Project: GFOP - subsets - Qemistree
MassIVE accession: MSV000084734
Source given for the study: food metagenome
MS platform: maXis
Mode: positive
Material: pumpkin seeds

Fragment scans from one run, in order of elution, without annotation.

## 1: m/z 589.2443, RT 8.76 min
589.2440:100 529.2235:8 530.2288:7 531.2373:7 532.2441:4 485.2342:3 487.2497:2 471.2148:1 533.2480:1 473.2331:1 472.2260:1 486.2347:1 488.2528:1 474.2390:1 557.2211:1 503.2390:1

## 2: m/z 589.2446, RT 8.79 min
589.2444:100 529.2228:11 530.2295:10 531.2369:6 485.2338:5 532.2446:3 486.2375:1 487.2470:1 471.2173:1 472.2236:1 533.2515:1 473.2322:1 516.2152:1 488.2496:1 501.2326:1 557.2181:1 517.2186:1 513.2228:1

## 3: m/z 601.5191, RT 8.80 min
601.5173:100 109.1013:19 135.1162:14 97.1021:13 265.2521:13 147.1179:12 149.1320:10 263.2369:10 83.0861:9 133.1025:9 247.2435:8 123.1192:8 137.1331:8 599.4971:7 266.2536:6 95.0878:6 163.1511:6 81.0707:6 151.1470:6 121.1022:5

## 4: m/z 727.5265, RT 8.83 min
601.5200:100 602.5215:46 184.0739:45 599.5019:15 724.4961:14 148.9979:13 337.2728:11 603.5244:10 598.4909:10 339.2893:9 263.2359:6 183.0404:6 265.2510:6 600.5032:5 725.4991:5 576.5092:5 123.1187:5 95.0853:5 338.2782:4 109.1010:4 135.1182:4 121.1044:3

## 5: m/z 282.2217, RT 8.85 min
282.2206:100 134.0965:99 211.1357:16 210.1278:10 135.0997:4

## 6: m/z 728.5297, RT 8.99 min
601.5188:100 602.5215:42 184.0731:29 599.5022:11 603.5261:8 263.2363:8 339.2895:7 265.2526:7 337.2760:7 183.0417:7 600.5060:5 149.1325:4 109.1018:4 155.0110:4 95.0867:3 137.1325:3 135.1156:3 725.4985:3 123.1171:3 264.2421:3 97.1033:2 151.1488:2

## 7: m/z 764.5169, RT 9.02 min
575.5031:100 576.5073:73 164.0081:60 764.5200:43 184.0729:39 761.6108:31 623.4994:29 721.4764:22 601.5200:20 577.5142:15 762.6140:14 602.5233:13 624.5058:13 120.9656:12 722.4788:12 195.0022:10 498.3796:10 760.6081:9 499.3829:8 313.2723:8 263.2348:6 183.0389:6

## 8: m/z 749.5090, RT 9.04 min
148.9974:100 749.5079:93 623.5005:69 575.5038:64 601.5184:33 576.5072:31 624.5036:31 184.0733:20 602.5249:19 747.4915:14 603.5282:9 577.5052:8 625.5073:8 467.2526:8 313.2727:7 167.0088:7 621.4867:6 469.2643:6 337.2740:6 263.2362:5 604.5325:5 605.5305:5

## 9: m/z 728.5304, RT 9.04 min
601.5187:100 602.5228:36 184.0732:24 599.5007:9 603.5277:9 263.2362:8 337.2729:7 183.0412:7 339.2905:7 265.2522:6 725.4965:5 600.5038:4 148.9984:4 135.1153:3 121.1008:3 149.1333:3 95.0862:2 123.1172:2 109.1017:2 201.0514:2 155.0114:2 577.5079:2

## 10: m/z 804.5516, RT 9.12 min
184.0731:100 804.5503:63 146.9820:61 621.4861:48 745.4769:44 622.4878:25 746.4824:22 599.5038:21 185.0760:8 747.4820:6 600.5068:6 86.0984:6 801.5837:5 623.4910:5 164.9909:4 465.2389:3 263.2390:3 802.5969:2 147.9872:2 601.5117:2 502.3261:2 125.0017:2

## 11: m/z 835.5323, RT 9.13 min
575.5031:100 184.0732:99 576.5064:40 832.5678:10 577.5137:9 239.2368:6 833.5706:6 185.0760:6 263.2362:6 313.2753:5 337.2762:3 744.4733:2 745.4855:2 781.5007:2 123.1164:2 109.1025:2 798.5633:2 264.2402:2 175.1485:2 137.1322:2 314.2740:1 186.0775:1

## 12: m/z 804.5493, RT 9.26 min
184.0733:100 804.5485:66 146.9814:48 621.4852:44 745.4761:39 599.5038:22 622.4915:21 746.4805:21 185.0759:17 186.0797:10 600.5110:7 783.5628:7 801.5797:6 623.4890:5 86.0972:5 802.5958:4 747.4901:4 782.5626:4 601.5198:3 800.5797:3 575.5076:3 101.0721:3

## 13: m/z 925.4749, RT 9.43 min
589.2444:100 925.4712:61 907.4630:54 725.3336:49 590.2498:43 908.4647:39 909.4758:29 544.2485:29 726.3367:22 529.2213:19 591.2576:19 922.0104:16 545.2480:15 601.5170:15 923.4498:15 809.3802:14 891.4667:13 889.4606:13 530.2280:12 893.4509:10 911.4733:9 873.4594:9

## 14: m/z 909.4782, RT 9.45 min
589.2447:100 891.4692:62 892.4694:45 909.4790:41 590.2481:36 873.4576:33 529.2218:29 893.4802:28 591.2574:23 874.4625:21 875.4683:16 894.4851:12 530.2257:11 725.3336:8 876.4661:7 855.4454:7 531.2346:7 592.2645:6 588.2402:4 895.4890:4 726.3379:4 623.2477:3

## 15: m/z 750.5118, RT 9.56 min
148.9976:100 623.5012:82 750.5128:44 601.5186:38 624.5039:28 184.0733:13 602.5239:13 575.5020:11 469.2695:9 167.0082:9 467.2517:9 576.5049:9 625.5076:6 615.4982:6 263.2372:5 573.4883:4 747.4929:4 603.5253:4 621.4836:4 265.2531:4 641.5104:3 597.4912:3

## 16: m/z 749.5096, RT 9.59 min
148.9975:100 749.5086:99 623.4998:72 184.0733:60 601.5183:33 624.5031:32 575.5018:26 602.5226:14 185.0763:13 576.5071:11 467.2516:9 603.5248:8 469.2666:8 167.0087:7 186.0780:6 746.5616:6 625.5081:6 747.4913:5 621.4820:5 263.2371:4 313.2716:3 150.0018:3

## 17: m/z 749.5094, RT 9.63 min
148.9979:100 749.5096:88 623.5007:64 184.0738:30 624.5051:29 601.5184:28 575.5034:18 602.5212:13 469.2692:10 167.0087:9 576.5076:9 185.0765:8 467.2550:7 625.5073:6 603.5259:5 263.2365:4 641.5082:4 747.4909:4 95.0869:3 621.4843:3 746.5583:3 265.2514:3

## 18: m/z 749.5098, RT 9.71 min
148.9976:100 749.5087:98 623.5008:73 184.0734:42 601.5187:32 624.5029:30 575.5040:19 602.5222:16 467.2515:8 167.0073:8 576.5079:8 469.2691:7 185.0767:7 625.5085:7 603.5234:5 747.4943:5 263.2387:4 265.2537:4 641.5134:4 313.2693:3 621.4838:3 746.5648:2

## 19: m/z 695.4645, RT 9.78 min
597.4872:100 598.4904:47 260.2379:44 601.5196:27 599.4983:22 695.4629:22 575.5041:18 278.2498:15 516.4758:14 541.4634:12 261.2360:11 523.4568:9 337.2751:9 263.2379:8 600.5038:7 678.5266:6 155.0121:6 248.2348:5 524.4612:5 517.4810:5 542.4617:5 161.1340:5

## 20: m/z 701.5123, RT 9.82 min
575.5029:100 184.0735:50 576.5073:37 563.5028:25 313.2748:9 601.5148:8 577.5104:8 183.0415:8 95.0872:6 263.2362:6 564.5056:6 109.1021:5 337.2733:5 239.2369:5 602.5226:4 137.1335:4 185.0766:3 245.2268:3 123.1170:3 135.1161:2 121.1012:2 421.2718:2

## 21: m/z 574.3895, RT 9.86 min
391.3364:100 528.3839:51 392.3393:31 120.0450:24 529.3884:22 213.1638:18 335.2733:15 138.0559:15 227.1798:9 574.3880:6 295.2395:5 109.1018:5 336.2781:5 393.3429:5 255.2104:5 267.2117:4 530.3898:4 123.1184:4 239.1792:4 199.1496:4 241.1932:4 175.1473:3

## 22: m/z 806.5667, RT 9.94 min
806.5659:100 146.9822:73 184.0733:64 747.4933:61 623.5004:57 748.4966:30 624.5008:23 601.5214:23 589.2466:15 602.5255:15 803.5977:11 185.0750:9 625.5102:5 749.4951:5 86.0977:5 590.2494:5 804.6093:4 164.9903:4 802.5909:3 265.2527:3 529.2272:3 804.5449:3

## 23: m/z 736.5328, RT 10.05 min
736.5339:100 734.5925:74 184.0734:35 474.3797:24 496.3591:8 236.1506:7 592.5047:5 475.3801:5 601.5199:5 185.0760:4 733.5529:4 498.3746:3 574.4889:3 472.3693:3 478.3448:2 497.3699:2 456.3656:2 599.5051:2 186.0800:1 597.4783:1 476.3827:1 474.3183:1

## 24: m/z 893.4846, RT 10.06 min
589.2446:100 875.4740:66 857.4633:42 876.4765:42 893.4841:41 590.2482:36 858.4651:30 529.2257:27 877.4841:26 591.2583:25 859.4758:18 793.3992:11 530.2291:10 878.4898:10 860.4816:8 592.2606:6 531.2387:6 794.4031:6 861.4820:3 795.4088:3 532.2430:2 588.2398:2

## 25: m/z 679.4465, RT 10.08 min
664.6224:100 280.2623:77 262.2516:41 665.6249:36 298.2764:35 646.6114:27 405.3555:21 138.0551:20 184.0744:20 263.2536:14 384.3810:13 203.1780:12 527.3905:11 647.6195:9 245.2289:8 406.3568:8 217.1957:8 299.2773:8 120.0461:8 109.1025:7 677.4254:7 281.2585:7

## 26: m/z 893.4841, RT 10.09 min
589.2444:100 875.4751:46 859.4807:45 893.4838:37 590.2471:37 876.4786:35 877.4866:31 860.4835:23 591.2548:21 529.2236:20 857.4640:16 861.4906:13 878.4880:13 858.4674:10 530.2275:9 879.5065:7 862.4922:7 592.2626:7 531.2391:5 793.4020:3 880.5133:2 588.2475:2

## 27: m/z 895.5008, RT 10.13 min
589.2451:100 877.4898:73 878.4935:45 859.4788:44 590.2484:36 879.5005:30 860.4831:27 591.2576:24 895.4976:17 529.2258:16 861.4906:16 880.5014:14 875.4744:13 876.4796:9 592.2650:8 530.2252:7 893.4832:7 862.4980:6 531.2403:5 857.4660:4 881.5042:3 588.2382:2

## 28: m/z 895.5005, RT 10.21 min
589.2452:100 895.4999:75 877.4899:74 878.4939:46 590.2475:40 529.2240:26 879.5002:25 591.2574:22 859.4817:21 893.4854:15 860.4833:11 530.2287:9 880.5061:9 875.4725:9 861.4842:8 881.5205:7 876.4735:7 592.2627:7 599.5056:6 531.2339:5 892.4718:4 795.4128:3

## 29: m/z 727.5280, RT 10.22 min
601.5189:100 184.0735:80 602.5226:43 603.5272:9 183.0414:8 339.2889:8 337.2738:7 263.2375:7 265.2527:7 185.0768:5 95.0862:4 109.1016:4 135.1176:4 121.1020:3 123.1168:3 599.5028:2 589.5205:2 247.2419:2 149.1325:2 81.0714:2 338.2784:2 245.2260:2

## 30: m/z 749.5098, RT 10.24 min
184.0739:100 749.5104:78 148.9977:64 623.5010:51 601.5193:24 624.5038:23 602.5222:11 469.2696:7 467.2516:6 167.0075:5 603.5260:5 625.5062:5 641.5153:3 575.5049:3 265.2513:2 150.0009:2 747.4887:2 470.2732:2 576.5071:2 263.2383:2 135.1164:2 109.1018:2

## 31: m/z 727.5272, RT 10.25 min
601.5190:100 184.0732:54 602.5220:45 603.5255:9 183.0419:8 339.2897:8 337.2735:8 263.2361:7 265.2525:7 95.0865:4 109.1019:4 135.1174:4 121.1014:4 123.1181:3 599.5022:3 185.0768:3 149.1330:2 589.5167:2 137.1333:2 340.2918:2 245.2249:2 247.2419:2

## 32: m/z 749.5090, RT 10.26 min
184.0734:100 749.5087:28 148.9978:28 623.5005:21 601.5187:9 624.5034:8 602.5206:4 469.2689:3 467.2523:3 167.0078:3 625.5082:2 124.9999:2 603.5268:2 575.5049:2 150.0013:1 185.0763:1 263.2354:1

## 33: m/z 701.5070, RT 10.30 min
575.5045:100 576.5077:37 559.4715:37 560.4761:17 337.2737:15 601.5193:12 262.2525:8 313.2742:8 577.5131:7 183.0427:7 239.2364:7 263.2382:6 602.5142:5 109.1006:5 95.0859:5 306.2810:4 121.1030:3 245.2266:3 123.1155:3 421.2733:3 137.1331:3 561.4800:3

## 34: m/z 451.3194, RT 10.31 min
187.0367:100 451.3192:20 188.0407:10 416.3618:4 205.0515:4 228.2673:3

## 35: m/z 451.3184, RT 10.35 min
187.0371:100 451.3214:20 188.0384:9

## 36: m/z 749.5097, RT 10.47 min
148.9978:100 749.5087:91 623.5006:66 184.0733:32 601.5190:31 624.5042:27 602.5214:14 469.2686:8 467.2524:7 167.0073:7 625.5051:6 603.5269:6 265.2526:4 641.5125:3 95.0862:3 263.2369:3 575.4984:2 150.0011:2 123.1174:2 747.4916:2 135.1179:2 468.2537:2

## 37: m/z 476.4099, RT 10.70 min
167.0708:100 431.3514:84 151.0757:40 432.3542:26 207.1018:20 193.0855:17 165.0922:17 179.0706:17 165.0549:16 217.1242:10 168.0719:10 235.1337:10 203.1065:9 137.0599:9 161.0610:7 413.3411:7 375.2914:7 221.1200:6 181.0865:6 179.1076:6 189.0940:6 291.1958:5

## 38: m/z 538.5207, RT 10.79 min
298.2744:100 280.2643:86 284.2920:41 538.5162:35 282.2798:25 281.2686:19 299.2798:15 520.5101:10 536.5776:9 285.2975:9 110.0704:8 250.2528:7 262.2527:7 535.3079:6 111.0798:6 165.0924:6 137.1265:5 268.2641:5

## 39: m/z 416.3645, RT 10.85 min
151.0753:100 416.3646:28 191.1065:20 150.0674:18 152.0802:13 177.0916:5 123.0809:3 205.1223:3 192.1084:2 122.0735:2 138.0689:2 164.0827:2 135.0796:2 163.0760:2 373.3112:1 153.0835:1 137.0601:1

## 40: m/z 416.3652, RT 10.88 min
151.0755:100 416.3652:24 191.1065:17 150.0677:17 152.0806:14 177.0913:6 123.0810:3 205.1223:3 192.1104:2 164.0836:2 122.0731:2 135.0799:2 137.0594:1 138.0677:1 165.0914:1 153.0841:1 163.1124:1 163.0753:1

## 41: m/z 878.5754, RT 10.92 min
575.5032:100 576.5073:39 589.2451:20 859.4814:12 860.4846:9 577.5104:9 304.0792:7 590.2473:7 188.0915:6 794.5300:5 878.5725:5 861.4892:4 529.2238:4 220.0365:4 591.2552:4 268.0581:3 263.2392:3 842.5526:3 206.1019:3 795.5396:3 860.5652:2 861.5676:2

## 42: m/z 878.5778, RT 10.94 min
575.5034:100 576.5067:41 589.2440:24 859.4783:20 860.4835:11 577.5069:9 590.2441:8 188.0916:7 861.4907:6 794.5300:6 878.5773:5 304.0794:5 220.0371:5 591.2588:4 862.4930:4 529.2236:4 286.0677:4 795.5289:3 206.1030:3 842.5506:3 263.2361:3 268.0567:2

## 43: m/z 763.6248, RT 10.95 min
763.6265:100 184.0731:77 164.0086:69 621.4855:64 719.4631:41 599.5034:40 498.3789:39 500.3936:33 120.9666:30 600.5078:22 622.4918:19 185.0762:18 760.6010:18 501.3982:13 575.4994:12 236.1483:12 720.4648:11 480.3697:9 482.3867:9 439.2200:8 761.6098:8 499.3843:7

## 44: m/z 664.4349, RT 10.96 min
405.3513:100 138.0545:55 406.3560:46 120.0448:45 527.3892:37 203.1801:36 295.2414:29 201.1638:23 187.1486:23 525.3776:22 403.3361:20 213.1621:20 189.1631:19 528.3930:15 309.2569:15 109.1024:15 227.1762:14 95.0866:14 267.2137:13 159.1160:13 145.1007:13 121.1017:12

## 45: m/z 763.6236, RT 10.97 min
763.6277:100 621.4861:99 164.0081:97 184.0734:80 599.5037:59 719.4597:59 120.9661:49 498.3777:46 500.3966:43 622.4875:40 720.4656:27 185.0766:27 499.3828:19 575.5044:16 600.5054:15 501.3969:13 760.6096:13 145.9991:11 623.4922:11 439.2229:11 601.5126:11 236.1497:9

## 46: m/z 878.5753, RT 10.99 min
575.5035:100 576.5076:41 861.4934:21 589.2448:17 862.4997:10 863.5051:7 590.2504:6 591.2590:6 188.0899:6 529.2205:5 794.5267:5 577.5115:5 220.0358:4 304.0836:4 239.2375:4 263.2364:3 286.0714:3 795.5320:2 859.4784:2 864.5087:2 860.5634:2 592.2529:2

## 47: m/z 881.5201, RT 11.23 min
589.2445:100 863.5106:96 881.5190:80 864.5131:60 590.2484:38 865.5216:37 591.2587:26 529.2239:19 879.5052:16 866.5252:14 575.5041:11 592.2640:8 530.2266:8 531.2366:5 576.5062:4 861.4924:3 867.5322:3 878.4930:2 283.0179:2 588.2385:2 862.5002:2 593.2660:1

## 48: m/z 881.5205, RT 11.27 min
589.2444:100 863.5100:97 881.5204:85 864.5132:63 590.2484:37 865.5193:25 575.5018:21 529.2241:19 591.2566:16 879.4999:16 576.5066:11 866.5184:8 530.2307:7 283.0188:4 861.4978:3 592.2618:3 878.5638:3 878.4973:3 531.2288:2 577.4998:2 867.5271:2 188.0910:2

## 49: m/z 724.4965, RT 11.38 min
601.5184:100 602.5229:34 599.5022:15 263.2370:10 148.9962:10 183.0422:8 597.4857:7 600.5067:7 339.2909:7 265.2512:6 337.2737:6 603.5244:5 95.0863:5 724.4949:4 109.1010:4 575.5062:4 149.1317:3 623.4903:3 135.1164:3 81.0713:3 121.1020:3 245.2257:3

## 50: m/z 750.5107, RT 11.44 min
148.9976:100 623.5028:65 601.5200:34 750.5099:29 624.5038:23 602.5240:13 621.4847:11 469.2693:10 599.5005:10 747.4904:10 627.5347:9 577.5229:8 748.4993:7 467.2542:7 606.5438:6 576.5156:5 575.4951:5 578.5158:4 622.4959:4 470.2716:4 603.5282:4 625.5020:4

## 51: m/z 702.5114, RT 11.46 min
575.5032:100 576.5071:36 601.5109:35 603.5330:18 561.4866:13 263.2372:11 313.2719:9 602.5146:9 604.5384:8 337.2727:7 95.0863:6 562.4885:6 239.2382:6 183.0426:6 577.5113:6 600.5042:5 264.2413:5 109.1035:5 338.2776:4 123.1167:3 161.1343:3 137.1327:3

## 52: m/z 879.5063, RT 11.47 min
589.2449:100 863.5073:63 879.5089:52 590.2474:38 864.5150:33 877.4879:18 865.5241:17 529.2226:16 591.2590:14 575.5032:13 605.2432:8 866.5325:7 576.5038:6 861.4898:6 283.0161:5 864.4229:3 592.2601:3 607.2333:3 530.2215:3 150.1060:3 577.5072:3 862.5012:3

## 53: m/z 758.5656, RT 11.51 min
498.3797:100 500.3961:98 184.0735:50 236.1501:28 480.3672:20 499.3839:19 599.5067:18 575.5022:17 501.4000:17 482.3850:14 600.5044:10 755.4510:7 758.5709:7 144.1034:6 263.2359:5 185.0767:5 576.5035:4 756.4556:4 483.3893:4 621.4733:3 162.1124:3 601.5170:3

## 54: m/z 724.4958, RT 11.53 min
601.5184:100 602.5222:31 599.5043:13 148.9977:12 183.0418:9 337.2742:8 339.2899:7 597.4824:7 263.2370:6 265.2517:6 603.5283:6 600.5093:5 109.1021:5 135.1176:4 95.0867:4 123.1170:4 575.5036:4 724.4968:4 121.1015:3 623.4902:3 721.4681:3 598.4900:3

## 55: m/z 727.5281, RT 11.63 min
184.0737:100 601.5218:12 602.5208:8 185.0785:5 603.5323:2 125.0002:2 263.2332:2 337.2690:1 265.2446:1

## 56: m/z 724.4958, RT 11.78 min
601.5211:100 184.0742:68 602.5223:38 597.4858:32 148.9984:29 724.4965:23 721.4691:16 685.4356:15 598.4860:15 339.2902:14 599.5047:13 603.5334:13 575.5005:13 623.5029:11 337.2766:9 123.1202:9 263.2357:9 183.0401:8 626.5138:8 600.5056:8 495.2697:7 265.2529:7

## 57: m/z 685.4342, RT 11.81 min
685.4369:100 184.0742:14 563.5005:8

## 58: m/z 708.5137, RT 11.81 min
663.4521:100 607.3922:98 551.3271:78 495.2682:74 664.4540:54 552.3333:41 608.3964:36 496.2696:18 148.9977:17 563.5040:11 585.4778:11 665.4647:9 184.0711:9 609.3900:8 439.2121:6 564.5142:6 553.3337:5 708.5146:5 440.2099:5 663.3513:4 497.2706:4

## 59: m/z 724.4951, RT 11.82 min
685.4365:100 607.3920:37 686.4409:33 551.3312:31 601.5166:26 663.4526:26 495.2666:23 608.3931:15 664.4556:12 184.0747:12 148.9977:11 552.3325:11 597.4901:10 602.5208:9 687.4465:8 496.2704:6 439.2057:4 609.3933:4 598.4907:4 724.4871:4 599.5065:4 625.5203:3

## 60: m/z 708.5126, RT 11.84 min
551.3295:100 663.4523:93 607.3929:91 495.2668:53 664.4598:51 608.3958:38 552.3325:24 496.2692:20 148.9961:14 439.2005:12 665.4574:11 609.4023:10 553.3336:10 563.5073:9 184.0733:5 585.4833:5 440.2112:4 708.5128:4 551.2211:4 497.2726:3

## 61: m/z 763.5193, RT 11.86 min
101.0717:100 184.0733:40 498.3786:36 500.3987:30 501.3960:10 236.1483:8 499.3866:8 185.0772:6 164.0075:6 120.9684:6 480.3707:5 575.5038:5 621.4886:4 763.5286:4 482.3894:4 102.0753:4 102.1311:3 98.0750:3 186.0773:3 603.5358:3 760.5804:2 502.4115:2

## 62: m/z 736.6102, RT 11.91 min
736.6100:100 599.5029:69 474.3813:36 148.9968:21 600.5090:19 498.3796:14 611.4973:10 475.3823:10 184.0724:8 236.1516:7 337.2705:6 263.2375:6 456.3740:6 499.3864:5 480.3731:4 612.5098:4 590.5236:4 306.2773:4 481.3689:3 589.5190:3 185.0780:3 457.3710:3

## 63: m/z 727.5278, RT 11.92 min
184.0734:100 601.5179:18 148.9978:9 602.5226:8 725.5093:7 603.5328:7 599.5021:6 185.0753:4 577.5160:3 724.4968:3 604.5380:2 600.5074:2 265.2548:2 598.4920:2 587.5065:2 125.0007:2 685.4391:2 724.6180:1 263.2373:1
